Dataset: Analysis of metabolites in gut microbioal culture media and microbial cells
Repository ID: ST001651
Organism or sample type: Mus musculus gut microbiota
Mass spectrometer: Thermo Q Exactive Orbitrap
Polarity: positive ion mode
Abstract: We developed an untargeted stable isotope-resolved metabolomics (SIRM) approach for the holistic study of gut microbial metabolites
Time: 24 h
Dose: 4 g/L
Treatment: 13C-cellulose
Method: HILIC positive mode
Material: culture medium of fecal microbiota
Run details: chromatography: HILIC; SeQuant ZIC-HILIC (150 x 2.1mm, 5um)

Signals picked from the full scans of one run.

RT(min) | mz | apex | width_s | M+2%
8.79 | 224.0690 | 4.3e6 | 9 | -
8.79 | 211.1075 | 3.9e6 | 9 | -
8.79 | 148.0426 | 3.9e6 | 9 | -
8.79 | 225.0868 | 3.7e6 | 7 | -
8.79 | 164.0454 | 3.6e6 | 9 | -
8.79 | 283.0412 | 3.3e6 | 9 | -
8.79 | 187.1077 | 3.3e6 | 13 | -
8.79 | 249.1076 | 3.2e6 | 10 | -
8.79 | 198.0759 | 3.0e6 | 17 | -
8.79 | 120.0558 | 2.7e6 | 7 | -
8.79 | 166.0611 | 2.6e6 | 9 | -
8.79 | 149.0460 | 2.3e6 | 7 | -
8.79 | 271.0921 | 2.0e6 | 10 | -
8.79 | 189.1231 | 2.0e6 | 11 | -
8.79 | 285.0473 | 2.0e6 | 11 | -
8.79 | 204.1172 | 1.8e6 | 20 | -
8.79 | 183.0844 | 1.8e6 | 9 | -
8.79 | 342.1288 | 1.8e6 | 9 | -
8.79 | 195.1127 | 1.8e6 | 9 | -
8.79 | 124.0870 | 1.7e6 | 9 | -
8.79 | 325.0515 | 1.7e6 | 7 | -
8.79 | 383.1440 | 1.7e6 | 7 | -
8.79 | 340.0466 | 1.6e6 | 46 | -
8.79 | 253.0309 | 1.5e6 | 7 | -
8.79 | 150.0219 | 1.5e6 | 23 | -
8.79 | 188.0664 | 1.5e6 | 6 | -
8.79 | 238.0919 | 1.4e6 | 9 | -
8.79 | 204.0977 | 1.2e6 | 10 | -
8.79 | 253.9607 | 1.2e6 | 9 | -
8.79 | 270.0733 | 1.2e6 | 9 | -
8.79 | 332.9695 | 1.2e6 | 7 | -
8.79 | 289.1030 | 1.1e6 | 9 | -
8.79 | 281.9918 | 1.1e6 | 10 | -
8.79 | 318.0747 | 1.1e6 | 14 | -
8.79 | 277.0848 | 1.0e6 | 30 | -
8.79 | 238.0649 | 1.0e6 | 6 | -
8.79 | 258.0971 | 9.6e5 | 11 | -
8.79 | 229.1179 | 9.6e5 | 10 | -
8.79 | 246.0427 | 9.6e5 | 11 | -
8.79 | 318.0570 | 9.6e5 | 6 | -
